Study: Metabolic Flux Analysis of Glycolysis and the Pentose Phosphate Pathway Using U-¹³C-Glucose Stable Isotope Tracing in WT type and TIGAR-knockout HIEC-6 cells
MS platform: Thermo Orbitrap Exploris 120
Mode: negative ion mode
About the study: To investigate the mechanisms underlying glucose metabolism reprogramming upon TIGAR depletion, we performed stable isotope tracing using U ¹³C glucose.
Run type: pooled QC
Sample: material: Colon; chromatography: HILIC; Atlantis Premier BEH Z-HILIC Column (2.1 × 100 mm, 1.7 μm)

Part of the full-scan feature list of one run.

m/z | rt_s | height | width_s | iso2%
183.1026 | 46 | 1.8e5 | 12 | -
118.9269 | 46 | 2.2e5 | 4 | -
274.0391 | 46 | 3.0e5 | 4 | -
129.0557 | 47 | 6.9e5 | 1 | -
141.0169 | 47 | 1.1e6 | 2 | -
115.0765 | 47 | 4.3e5 | 3 | -
101.0608 | 48 | 5.3e5 | 2 | -
115.0765 | 49 | 3.9e5 | 2 | -
118.9269 | 49 | 2.2e5 | 7 | -
194.9058 | 49 | 1.7e6 | 9 | -
285.1262 | 49 | 3.0e5 | 6 | -
182.0459 | 49 | 2.3e5 | 4 | -
171.1027 | 50 | 5.1e5 | 15 | -
111.0200 | 50 | 2.5e5 | 3 | -
371.0594 | 50 | 4.1e5 | 10 | -
168.9894 | 51 | 1.1e6 | 5 | -
159.1027 | 51 | 2.1e5 | 7 | -
129.0557 | 52 | 1.5e6 | 5 | -
211.0588 | 52 | 1.7e5 | 10 | -
209.8529 | 53 | 1.2e6 | 2 | -
233.8973 | 53 | 1.0e6 | 2 | 8
211.8500 | 53 | 4.1e5 | 2 | -
157.9009 | 53 | 3.9e5 | 2 | -
160.9358 | 53 | 3.7e5 | 1 | -
186.8466 | 53 | 2.6e5 | 2 | -
303.9392 | 53 | 2.2e5 | 2 | -
168.9894 | 53 | 1.1e6 | 3 | -
165.0782 | 54 | 2.5e5 | 5 | -
214.0333 | 54 | 1.8e5 | 10 | -
149.0608 | 54 | 2.8e5 | 7 | -
168.0666 | 55 | 4.5e5 | 1 | -
118.9269 | 56 | 2.0e5 | 1 | -
168.9894 | 56 | 1.0e6 | 2 | -
166.0510 | 57 | 1.6e6 | 2 | -
141.0169 | 57 | 1.2e6 | 8 | -
122.0612 | 57 | 3.5e5 | 5 | -
159.9392 | 57 | 3.0e5 | 2 | -
267.9919 | 58 | 4.7e5 | 5 | -
138.0561 | 58 | 3.3e5 | 3 | -
249.9813 | 58 | 2.8e5 | 4 | -
166.0510 | 58 | 1.5e6 | 1 | -
168.9894 | 58 | 1.1e6 | 4 | -
141.0169 | 59 | 1.2e6 | 2 | -
194.9058 | 60 | 1.3e6 | 4 | -
119.9470 | 60 | 2.7e5 | 4 | -
159.9392 | 61 | 3.1e5 | 3 | -
160.9357 | 61 | 7.2e5 | 1 | -
160.9355 | 62 | 8.2e5 | 33 | -
119.9470 | 62 | 2.6e5 | 3 | -
163.8403 | 62 | 2.0e5 | 27 | -
158.0823 | 62 | 1.9e5 | 9 | -
159.9391 | 62 | 3.2e5 | 2 | -
101.0608 | 63 | 4.4e5 | 4 | -
73.0295 | 63 | 3.6e5 | 3 | -
118.9269 | 63 | 2.1e5 | 5 | -
194.9058 | 63 | 1.5e6 | 2 | -
117.9287 | 63 | 7.8e5 | 15 | -
457.0340 | 63 | 2.8e5 | 8 | -
163.8403 | 63 | 2.4e5 | 8 | -
168.9894 | 63 | 1.1e6 | 1 | -
375.0308 | 63 | 1.0e6 | 8 | -
157.0870 | 63 | 3.6e5 | 4 | -
391.0048 | 63 | 2.6e5 | 8 | -
165.8374 | 64 | 2.6e5 | 13 | -
205.0481 | 64 | 3.6e5 | 1 | -
492.9668 | 65 | 2.1e5 | 7 | -
168.9894 | 65 | 1.2e6 | 3 | -
355.0448 | 65 | 4.9e5 | 7 | -
300.0051 | 65 | 2.4e5 | 5 | -
241.0249 | 65 | 2.3e5 | 4 | -
145.0870 | 65 | 2.1e5 | 8 | -
140.0798 | 65 | 3.8e5 | 2 | -
452.9742 | 65 | 3.0e5 | 6 | -
581.0863 | 65 | 2.3e5 | 4 | -
389.1218 | 66 | 7.9e5 | 3 | -
205.0482 | 66 | 6.1e5 | 4 | -
216.8538 | 66 | 5.1e5 | 6 | -
73.0295 | 66 | 3.8e5 | 2 | -
322.9841 | 66 | 3.3e5 | 4 | -
729.0871 | 66 | 2.9e5 | 5 | -
433.0856 | 66 | 2.3e5 | 4 | -
283.9912 | 66 | 2.3e5 | 4 | -
303.0253 | 66 | 2.2e5 | 5 | -
265.0694 | 66 | 2.1e5 | 4 | -
268.0439 | 66 | 1.1e6 | 4 | -
136.8917 | 66 | 7.2e5 | 2 | -
203.0866 | 66 | 3.9e5 | 6 | -
559.1045 | 66 | 3.5e5 | 4 | -
438.0265 | 66 | 5.0e5 | 6 | -
264.9810 | 66 | 3.4e5 | 4 | -
195.9058 | 66 | 3.0e5 | 59 | -
411.0075 | 66 | 2.4e5 | 7 | -
621.3054 | 66 | 1.9e5 | 31 | -
194.9058 | 66 | 1.7e6 | 4 | -
202.0788 | 66 | 6.8e5 | 6 | -
287.0513 | 66 | 6.8e5 | 5 | -
411.1037 | 66 | 3.5e5 | 3 | -
136.8920 | 67 | 6.8e5 | 1 | -
238.9129 | 67 | 3.0e5 | 31 | -
114.9343 | 67 | 2.8e5 | 2 | -
263.0069 | 67 | 2.6e5 | 5 | -
316.8901 | 67 | 2.3e5 | 7 | -
118.9269 | 67 | 2.3e5 | 2 | -
112.0517 | 67 | 2.0e5 | 25 | -
290.0259 | 67 | 1.8e5 | 5 | -
158.9393 | 67 | 9.7e5 | 2 | -
101.0608 | 68 | 1.2e6 | 7 | -
73.0295 | 68 | 3.7e5 | 11 | -
522.2838 | 68 | 2.9e5 | 32 | -
304.9791 | 69 | 3.5e5 | 23 | -
168.9894 | 69 | 1.1e6 | 3 | -
136.8917 | 69 | 5.1e5 | 7 | -
115.0401 | 69 | 2.1e5 | 4 | -
158.9391 | 70 | 8.6e5 | 2 | -
154.9474 | 70 | 3.2e5 | 25 | -
194.9058 | 71 | 1.4e6 | 2 | -
134.0472 | 71 | 3.9e5 | 3 | -
119.9470 | 71 | 2.6e5 | 3 | -
118.9269 | 71 | 1.8e5 | 13 | -
141.0170 | 72 | 1.2e6 | 8 | -
158.9391 | 72 | 9.4e5 | 5 | -
600.3238 | 72 | 3.5e5 | 34 | -
134.8947 | 73 | 1.5e6 | 4 | -
119.9470 | 73 | 2.6e5 | 5 | -
194.9058 | 74 | 1.4e6 | 3 | -
168.9894 | 74 | 1.1e6 | 5 | -
82.9541 | 75 | 1.1e6 | 2 | -
84.9512 | 75 | 4.0e5 | 2 | -
167.9317 | 75 | 2.0e5 | 2 | -
101.0608 | 75 | 2.8e5 | 5 | -
158.9394 | 76 | 7.8e5 | 2 | -
134.8947 | 76 | 1.3e6 | 1 | -
136.8918 | 76 | 4.3e5 | 1 | -
599.3204 | 77 | 1.2e6 | 35 | -
194.9058 | 77 | 1.4e6 | 5 | -
154.9474 | 77 | 3.3e5 | 2 | -
172.9579 | 77 | 2.7e5 | 2 | -
117.9287 | 78 | 6.8e5 | 5 | -
136.8917 | 78 | 4.5e5 | 18 | -
119.9470 | 78 | 2.6e5 | 1 | -
172.9579 | 78 | 2.8e5 | 2 | -
236.0928 | 78 | 2.7e5 | 7 | -
168.9894 | 78 | 1.0e6 | 3 | -
154.9474 | 78 | 3.1e5 | 2 | -
134.8947 | 79 | 1.4e6 | 4 | -
181.0506 | 79 | 1.9e5 | 1 | -
598.3080 | 79 | 1.9e5 | 26 | -
141.0169 | 80 | 1.3e6 | 9 | -
181.0506 | 80 | 2.2e5 | 4 | -
619.2889 | 80 | 4.7e5 | 34 | -
73.0295 | 80 | 3.3e5 | 4 | -
126.9050 | 80 | 1.3e6 | 1 | -
158.9394 | 81 | 8.7e5 | 1 | -
202.1085 | 81 | 3.9e5 | 4 | -
597.3047 | 81 | 5.9e5 | 31 | -
226.8303 | 81 | 3.0e5 | 2 | -
143.9914 | 81 | 2.0e5 | 17 | -
198.0884 | 82 | 8.7e5 | 4 | -
158.9393 | 82 | 1.0e6 | 1 | -
202.1085 | 82 | 4.3e5 | 3 | -
243.0622 | 83 | 1.3e6 | 4 | 2
279.0390 | 83 | 4.7e5 | 3 | 36
200.0564 | 83 | 2.1e5 | 2 | -
194.9058 | 83 | 1.2e6 | 3 | -
119.9470 | 84 | 2.9e5 | 9 | -
168.9894 | 84 | 9.8e5 | 3 | -
135.0313 | 84 | 9.6e5 | 3 | -
87.0451 | 85 | 1.8e5 | 7 | -
143.0714 | 85 | 1.8e5 | 16 | -
194.9058 | 86 | 1.4e6 | 9 | -
172.9579 | 86 | 2.7e5 | 7 | -
112.0517 | 86 | 5.7e5 | 4 | -
154.9474 | 86 | 3.4e5 | 15 | -
168.9894 | 86 | 9.3e5 | 4 | -
117.9287 | 86 | 6.7e5 | 12 | -
121.0295 | 87 | 1.2e6 | 4 | -
192.0666 | 87 | 2.5e5 | 4 | -
172.9579 | 87 | 2.8e5 | 8 | -
110.9758 | 89 | 2.2e5 | 3 | -
131.0714 | 89 | 2.5e5 | 5 | -
143.9914 | 89 | 2.3e5 | 4 | -
271.9404 | 89 | 2.5e5 | 28 | -
119.9470 | 90 | 3.0e5 | 2 | -
168.9893 | 91 | 9.0e5 | 3 | -
143.9914 | 91 | 2.4e5 | 3 | -
159.9392 | 91 | 2.4e5 | 5 | -
234.9915 | 92 | 3.3e5 | 3 | -
229.9298 | 92 | 2.3e5 | 61 | -
119.9470 | 92 | 2.7e5 | 4 | -
85.0043 | 92 | 3.0e5 | 6 | -
141.0169 | 93 | 1.4e6 | 14 | -
209.0455 | 93 | 7.5e5 | 4 | -
194.9058 | 93 | 1.2e6 | 1 | -
220.0649 | 93 | 2.5e5 | 5 | -
208.1190 | 94 | 3.0e5 | 3 | -
143.9915 | 94 | 2.5e5 | 3 | -
112.0517 | 94 | 2.5e5 | 9 | -
197.9062 | 95 | 3.0e5 | 1 | -
144.8664 | 95 | 2.3e5 | 1 | -
190.8593 | 95 | 2.1e5 | 1 | -
146.8634 | 95 | 1.8e5 | 1 | -
168.9894 | 95 | 1.1e6 | 5 | -
216.8804 | 95 | 3.6e5 | 2 | -
587.8279 | 96 | 5.7e5 | 3 | -
757.7831 | 96 | 3.3e5 | 3 | -
656.8315 | 96 | 3.3e5 | 3 | -
565.8369 | 96 | 2.2e5 | 2 | -
241.9227 | 96 | 2.2e5 | 4 | -
688.7792 | 96 | 2.1e5 | 3 | -
480.8593 | 96 | 2.0e5 | 3 | -
557.7906 | 96 | 1.9e5 | 3 | -
603.8018 | 96 | 1.8e5 | 3 | -
161.9136 | 96 | 1.3e6 | 2 | -
231.9436 | 96 | 1.1e6 | 3 | -
201.9061 | 96 | 5.4e5 | 4 | -
672.8054 | 96 | 4.6e5 | 2 | -
245.8864 | 96 | 3.1e5 | 3 | -
541.8165 | 96 | 2.3e5 | 3 | -
201.8995 | 96 | 2.2e5 | 3 | -
247.8984 | 96 | 8.8e5 | 3 | -
502.8503 | 96 | 5.6e5 | 3 | -
417.8727 | 96 | 4.7e5 | 3 | -
245.8881 | 96 | 4.4e5 | 2 | -
115.9207 | 96 | 4.2e5 | 2 | -
456.8388 | 96 | 2.8e5 | 3 | -
240.9022 | 96 | 2.5e5 | 3 | -
773.7573 | 96 | 2.3e5 | 2 | -
162.9137 | 96 | 2.1e5 | 2 | -
202.0788 | 96 | 1.7e6 | 3 | -
203.0866 | 96 | 9.9e5 | 3 | -
486.8763 | 96 | 6.9e5 | 3 | -
571.8539 | 96 | 6.2e5 | 3 | -
316.9212 | 96 | 5.4e5 | 3 | -
201.0710 | 96 | 4.0e5 | 3 | -
101.0608 | 96 | 2.9e5 | 11 | -
518.8244 | 96 | 2.2e5 | 2 | -
401.8986 | 97 | 9.5e5 | 3 | -
200.9085 | 97 | 6.9e5 | 3 | -
334.9780 | 97 | 6.2e5 | 2 | -
842.7609 | 97 | 2.1e5 | 2 | -
168.9894 | 97 | 1.1e6 | 1 | -
266.9152 | 97 | 2.8e5 | 2 | -
371.8613 | 97 | 2.5e5 | 3 | -
235.8438 | 97 | 2.5e5 | 4 | -
267.9131 | 97 | 2.0e5 | 1 | -
222.9521 | 97 | 1.8e5 | 2 | -
171.8853 | 98 | 1.5e6 | 2 | -
217.8782 | 98 | 9.6e5 | 2 | -
173.8824 | 98 | 5.2e5 | 2 | -
219.8753 | 98 | 3.9e5 | 2 | -
240.9249 | 98 | 2.3e5 | 4 | -
335.9758 | 98 | 1.8e5 | 3 | -
190.8593 | 98 | 2.5e5 | 1 | -
144.8664 | 98 | 2.5e5 | 2 | -
146.8634 | 98 | 1.7e5 | 1 | -
134.8947 | 99 | 1.1e6 | 4 | -
136.8917 | 99 | 3.5e5 | 9 | -
85.0043 | 99 | 2.7e5 | 7 | -
194.9058 | 100 | 9.9e5 | 2 | -
143.9914 | 100 | 2.8e5 | 3 | -
114.9346 | 100 | 1.7e5 | 1 | -
217.0030 | 100 | 8.0e5 | 5 | -
141.0169 | 101 | 1.4e6 | 2 | -
194.9058 | 101 | 1.0e6 | 1 | -
117.9287 | 101 | 4.5e5 | 3 | -
119.9470 | 101 | 2.5e5 | 3 | -
101.0608 | 101 | 2.2e5 | 40 | -
159.9392 | 101 | 2.1e5 | 7 | -
114.9341 | 101 | 2.0e5 | 10 | -
112.0516 | 101 | 1.9e5 | 3 | -
172.9579 | 101 | 2.2e5 | 6 | -
134.8948 | 102 | 7.5e5 | 1 | -
158.9393 | 102 | 7.5e5 | 1 | 2
129.0194 | 102 | 2.5e5 | 3 | -
190.0543 | 102 | 1.2e6 | 4 | -
255.2330 | 102 | 1.1e6 | 66 | -
85.0295 | 102 | 3.4e5 | 3 | -
129.0557 | 102 | 2.3e5 | 6 | -
168.9894 | 102 | 8.2e5 | 2 | -
142.0510 | 102 | 1.7e5 | 5 | -
194.9058 | 102 | 1.1e6 | 11 | -
275.0320 | 102 | 2.5e5 | 4 | -
178.0509 | 102 | 2.4e5 | 1 | -
119.9470 | 103 | 2.5e5 | 1 | -
73.0295 | 103 | 2.1e5 | 2 | -
154.9474 | 103 | 2.7e5 | 8 | -
178.0510 | 104 | 3.6e5 | 3 | -
134.8949 | 104 | 7.2e5 | 2 | -
73.0295 | 104 | 2.1e5 | 6 | -
112.0517 | 105 | 1.8e5 | 8 | -
172.9579 | 106 | 1.9e5 | 23 | -
159.9392 | 106 | 1.8e5 | 2 | -
151.0261 | 106 | 2.2e5 | 1 | -
271.9404 | 107 | 2.5e5 | 28 | -
146.9660 | 108 | 9.0e5 | 8 | -
191.9838 | 108 | 2.6e5 | 12 | -
116.9725 | 108 | 2.5e5 | 9 | -
229.9298 | 108 | 2.5e5 | 29 | -
217.0030 | 109 | 1.2e6 | 8 | -
119.9470 | 109 | 2.2e5 | 2 | -
151.0262 | 109 | 1.2e6 | 3 | -
176.0387 | 109 | 2.1e5 | 4 | -
250.9514 | 109 | 1.9e5 | 3 | -
168.9894 | 109 | 7.1e5 | 4 | -
146.9660 | 110 | 8.9e5 | 3 | -
119.9470 | 110 | 2.1e5 | 5 | -
141.0169 | 111 | 1.7e6 | 11 | -
186.1136 | 111 | 4.3e5 | 4 | -
159.9392 | 111 | 2.2e5 | 5 | -
217.0030 | 112 | 1.4e6 | 3 | -
85.0043 | 112 | 2.7e5 | 5 | -
191.9838 | 112 | 2.9e5 | 3 | -
160.9357 | 112 | 7.2e5 | 1 | -
168.9894 | 113 | 6.4e5 | 2 | -
141.0169 | 113 | 1.7e6 | 2 | -
89.0244 | 113 | 1.8e5 | 27 | -
119.9470 | 114 | 1.9e5 | 5 | -
146.9660 | 114 | 9.1e5 | 13 | -
142.9250 | 114 | 2.4e5 | 7 | -
217.0030 | 114 | 1.5e6 | 3 | -
191.9838 | 115 | 2.9e5 | 2 | -
201.0255 | 115 | 1.8e5 | 20 | -
73.0295 | 115 | 1.8e5 | 7 | -
168.9894 | 115 | 5.9e5 | 1 | -
143.9915 | 115 | 3.7e5 | 26 | -
158.9391 | 116 | 8.3e5 | 13 | -
168.9894 | 117 | 6.1e5 | 3 | -
267.0735 | 118 | 8.9e5 | 4 | -
211.9292 | 118 | 1.9e5 | 28 | -
168.9894 | 119 | 5.7e5 | 2 | -
168.8362 | 120 | 2.1e5 | 12 | -
85.0043 | 120 | 3.3e5 | 2 | -
119.9470 | 120 | 1.9e5 | 2 | -
217.0030 | 121 | 1.6e6 | 12 | -
168.9894 | 121 | 5.6e5 | 2 | -
243.8993 | 122 | 3.2e5 | 12 | -
191.9838 | 122 | 2.9e5 | 2 | -
85.0043 | 122 | 2.9e5 | 2 | -
160.9355 | 122 | 1.3e6 | 13 | -
168.9894 | 123 | 5.7e5 | 3 | -
168.8362 | 123 | 2.3e5 | 2 | -
194.9058 | 124 | 7.9e5 | 4 | -
116.9725 | 124 | 2.5e5 | 2 | -
252.0878 | 124 | 6.7e5 | 4 | -
317.9768 | 124 | 1.8e5 | 24 | -
119.9470 | 124 | 2.0e5 | 6 | -
141.0170 | 125 | 1.7e6 | 11 | -
168.8362 | 125 | 2.7e5 | 2 | -
116.9725 | 125 | 2.3e5 | 2 | -
164.0717 | 125 | 3.9e5 | 1 | -
158.9391 | 126 | 1.1e6 | 1 | -
218.1034 | 126 | 1.0e6 | 2 | -
85.0043 | 126 | 3.8e5 | 1 | -
191.9838 | 126 | 3.0e5 | 2 | -
304.9791 | 127 | 2.2e5 | 11 | -
218.9583 | 127 | 1.9e5 | 32 | -
142.9250 | 127 | 4.9e5 | 16 | -
194.9058 | 128 | 9.9e5 | 3 | -
188.0928 | 128 | 6.6e5 | 2 | -
168.9894 | 128 | 6.4e5 | 25 | -
115.9207 | 128 | 4.9e5 | 1 | -
528.0920 | 128 | 3.2e5 | 6 | -
281.0104 | 128 | 1.8e5 | 6 | -
509.1219 | 128 | 1.7e5 | 6 | -
515.1387 | 128 | 2.4e5 | 5 | -
159.9392 | 129 | 6.6e5 | 16 | -
188.0928 | 129 | 6.4e5 | 1 | -
318.0287 | 129 | 4.2e5 | 3 | -
161.9356 | 129 | 2.7e5 | 16 | -
195.9058 | 129 | 2.4e5 | 7 | -
135.8948 | 129 | 2.4e5 | 4 | -
114.9493 | 129 | 2.2e5 | 12 | -
130.0510 | 129 | 2.1e5 | 3 | -
445.0915 | 129 | 1.0e6 | 4 | -
433.1357 | 129 | 6.3e5 | 4 | -
449.0636 | 129 | 5.4e5 | 3 | -
427.1187 | 129 | 4.1e5 | 4 | -
385.0704 | 129 | 3.7e5 | 4 | -
247.0782 | 129 | 3.2e5 | 7 | -
299.0210 | 129 | 3.0e5 | 7 | -
161.9136 | 129 | 2.8e5 | 6 | -
265.1480 | 129 | 2.5e5 | 4 | -
321.9587 | 129 | 2.2e5 | 4 | -
197.1547 | 129 | 2.1e5 | 15 | -
532.1766 | 129 | 1.9e5 | 3 | -
72.0091 | 129 | 1.1e6 | 3 | -
148.0485 | 129 | 1.0e6 | 3 | -
280.0125 | 129 | 9.2e5 | 5 | 37
550.1494 | 129 | 9.1e5 | 4 | -
367.1065 | 129 | 7.1e5 | 4 | -
538.1936 | 129 | 6.2e5 | 3 | -
633.1501 | 129 | 5.9e5 | 4 | 11
322.0609 | 129 | 5.4e5 | 7 | -
203.0866 | 129 | 5.3e5 | 4 | -
632.1523 | 129 | 4.8e5 | 4 | -
738.2090 | 129 | 3.7e5 | 2 | 22
737.2103 | 129 | 2.9e5 | 3 | -
342.0289 | 129 | 2.7e5 | 6 | -
620.1966 | 129 | 2.6e5 | 4 | -
101.9338 | 129 | 2.0e5 | 2 | -
